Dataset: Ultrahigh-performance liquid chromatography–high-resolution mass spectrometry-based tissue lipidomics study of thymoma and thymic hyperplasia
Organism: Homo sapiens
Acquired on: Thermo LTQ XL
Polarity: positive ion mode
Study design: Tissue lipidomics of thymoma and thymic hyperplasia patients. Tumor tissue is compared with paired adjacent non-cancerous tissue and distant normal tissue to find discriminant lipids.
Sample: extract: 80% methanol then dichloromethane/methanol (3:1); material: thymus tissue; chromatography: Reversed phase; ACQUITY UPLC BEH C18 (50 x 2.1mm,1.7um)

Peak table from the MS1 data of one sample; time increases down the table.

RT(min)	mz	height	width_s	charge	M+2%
17.14	720.552	6.8e3	19	-	-
17.14	332.331	6.4e3	9	-	-
17.14	384.313	6.1e3	15	-	-
17.14	146.081	3.4e3	6	-	-
17.14	100.112	3.0e3	5	-	-
17.15	384.322	1.1e4	17	-	-
17.15	167.013	9.2e3	14	-	-
17.17	838.786	4.0e4	12	1	17
17.17	384.336	2.9e4	31	1	-
17.17	152.071	5.9e3	18	-	-
17.19	930.824	9.7e3	8	-	-
17.19	429.522	8.1e3	4	-	-
17.19	904.782	5.3e3	15	-	-
17.19	829.727	5.3e3	12	-	-
17.20	916.831	2.7e4	10	-	-
17.20	918.847	1.7e4	20	-	-
17.20	429.393	9.9e3	17	-	-
17.20	834.792	5.0e3	10	-	-
17.20	224.957	5.0e3	9	-	-
17.20	158.081	4.6e3	16	-	-
17.20	241.608	4.4e3	5	-	-
17.20	870.760	3.8e3	8	-	-
17.20	843.740	3.3e3	8	-	-
17.20	286.238	3.1e3	34	-	-
17.22	869.700	4.9e3	10	-	-
17.25	387.356	4.1e3	21	-	-
17.25	986.909	3.2e3	6	-	-
17.25	795.726	3.2e3	8	-	-
17.28	921.742	5.7e3	8	-	-
17.28	191.086	4.3e3	7	-	-
17.28	117.146	3.8e3	8	-	-
17.28	151.061	3.8e3	16	-	-
17.28	118.122	3.1e3	21	-	-
17.30	103.541	5.3e3	4	-	-
17.30	488.394	2.9e3	10	-	-
17.31	904.876	1.0e4	15	1	-
17.31	935.802	1.0e4	12	1	32
17.31	904.802	8.6e3	10	1	-
17.31	100.762	8.4e3	5	-	-
17.31	429.375	7.4e3	15	-	-
17.31	110.060	7.4e3	6	-	-
17.31	103.653	5.2e3	7	-	-
17.31	480.415	3.6e3	35	-	-
17.31	1075.901	3.5e3	8	-	-
17.31	197.129	3.1e3	15	-	-
17.31	241.619	2.9e3	8	-	-
17.33	958.879	2.8e4	11	1	-
17.33	925.761	2.2e4	12	1	22
17.33	198.171	1.4e4	16	-	-
17.33	951.776	8.5e3	8	-	-
17.33	385.360	8.3e3	43	-	-
17.33	857.757	5.8e3	15	1	-
17.33	429.425	4.4e3	13	-	-
17.33	429.341	3.6e3	15	-	-
17.33	792.671	3.2e3	17	-	-
17.34	883.772	2.7e4	11	1	20
17.34	200.041	9.4e3	13	-	-
17.34	904.887	5.8e3	8	-	-
17.34	128.070	4.4e3	9	-	-
17.38	899.746	1.3e4	11	1	-
17.38	339.331	4.7e3	6	-	-
17.38	197.027	3.8e3	26	-	-
17.38	294.982	3.5e3	20	-	-
17.38	384.399	3.3e3	6	-	-
17.38	384.395	3.2e3	9	-	-
17.38	630.752	2.9e3	22	-	-
17.39	800.158	5.2e3	7	-	-
17.39	213.005	4.9e3	23	-	-
17.39	212.149	3.8e3	8	-	-
17.39	234.947	3.3e3	9	-	-
17.39	312.362	2.9e3	28	-	-
17.41	765.577	4.6e3	11	-	-
17.41	868.822	2.9e3	16	-	-
17.41	129.102	2.9e3	15	-	-
17.41	180.159	2.8e3	16	-	-
17.42	892.831	1.8e4	16	1	-
17.42	384.273	3.0e3	10	-	-
17.44	429.396	1.3e4	11	-	-
17.44	899.761	4.8e3	8	-	-
17.44	800.146	4.3e3	12	-	-
17.44	862.821	4.0e3	14	-	-
17.44	429.381	3.9e3	8	-	-
17.44	401.410	2.9e3	11	-	-
17.46	866.817	1.5e4	13	1	-
17.46	836.804	4.4e3	12	-	-
17.46	966.459	4.4e3	20	-	-
17.46	186.149	3.7e3	15	-	-
17.46	198.250	2.8e3	20	-	-
17.47	338.332	1.2e4	12	-	-
17.47	200.036	4.1e3	8	-	-
17.47	434.359	2.8e3	8	-	-
17.49	429.540	5.7e3	20	-	-
17.49	384.307	3.3e3	9	-	-
17.51	791.675	3.4e3	22	-	-
17.52	384.364	1.9e4	19	-	-
17.52	271.227	2.8e3	17	-	-
17.54	618.536	3.7e3	21	-	-
17.54	850.818	3.4e3	10	-	-
17.54	430.396	3.1e3	8	-	-
17.55	960.890	1.0e4	12	-	-
17.55	161.071	4.1e3	29	-	-
17.55	340.348	2.8e3	9	-	-
17.55	172.097	2.8e3	8	-	-
17.57	429.373	8.8e3	9	1	-
17.59	429.419	1.0e4	50	-	-
17.59	385.362	7.3e3	20	-	-
17.59	937.818	5.4e3	9	1	-
17.59	406.342	4.2e3	8	-	-
17.59	885.786	3.6e3	18	-	-
17.59	912.817	2.8e3	8	-	-
17.59	265.008	2.8e3	6	-	-
17.60	880.832	3.5e4	11	1	22
17.60	384.336	2.6e4	25	1	-
17.60	429.392	1.0e4	18	-	-
17.60	209.154	5.6e3	42	-	-
17.60	406.317	3.8e3	15	-	-
17.60	357.319	3.6e3	8	-	-
17.62	303.296	2.8e3	8	-	-
17.62	488.392	2.8e3	9	-	-
17.62	297.243	2.8e3	7	-	-
17.64	200.042	8.9e3	11	-	-
17.64	800.161	4.6e3	8	-	-
17.64	384.301	3.2e3	14	-	-
17.64	105.069	3.2e3	14	-	-
17.64	645.091	3.1e3	8	-	-
17.65	984.893	4.5e3	11	1	-
17.65	272.222	3.1e3	31	-	-
17.67	895.850	8.5e3	13	-	-
17.67	338.321	4.4e3	14	-	-
17.67	391.273	2.9e3	14	-	-
17.69	407.339	3.7e3	9	-	-
17.69	645.428	3.3e3	28	-	-
17.69	121.129	2.9e3	11	-	-
17.69	864.836	2.9e3	9	-	-
17.69	180.081	2.8e3	11	-	-
17.70	384.404	3.1e3	11	-	-
17.72	894.846	1.1e4	12	-	-
17.72	946.878	9.0e3	12	1	-
17.72	200.045	8.2e3	9	-	-
17.72	339.336	3.9e3	11	-	-
17.72	115.086	3.2e3	8	-	-
17.73	920.862	1.6e4	14	1	-
17.73	630.752	3.2e3	7	-	-
17.73	194.060	2.9e3	14	-	-
17.75	198.171	1.2e4	13	-	-
17.75	386.359	5.0e3	19	-	-
17.75	800.173	4.6e3	9	-	-
17.75	258.170	3.0e3	7	-	-
17.75	198.252	2.9e3	12	-	-
17.77	429.343	3.4e3	9	-	-
17.78	392.293	3.8e3	9	-	-
17.78	913.819	3.2e3	11	-	-
17.80	965.850	3.9e3	6	-	-
17.80	685.435	3.0e3	13	-	-
17.82	934.879	3.0e4	12	1	-
17.82	955.806	2.8e3	9	-	-
17.83	908.863	2.7e4	9	1	-
17.83	663.461	4.4e3	8	-	-
17.83	874.797	4.0e3	8	-	-
17.83	178.037	3.0e3	7	-	-
17.83	806.722	2.8e3	6	-	-
17.83	940.842	2.8e3	5	-	-
17.85	960.894	2.4e4	10	1	-
17.87	430.399	4.1e3	10	-	-
17.87	142.050	2.8e3	9	-	-
17.88	615.742	3.6e3	15	-	-
17.88	630.416	3.4e3	18	-	-
17.88	988.942	2.8e3	8	-	-
17.90	429.378	5.0e3	14	-	-
17.90	443.404	3.0e3	6	-	-
17.92	950.898	4.3e3	10	-	-
17.93	123.126	3.2e3	24	-	-
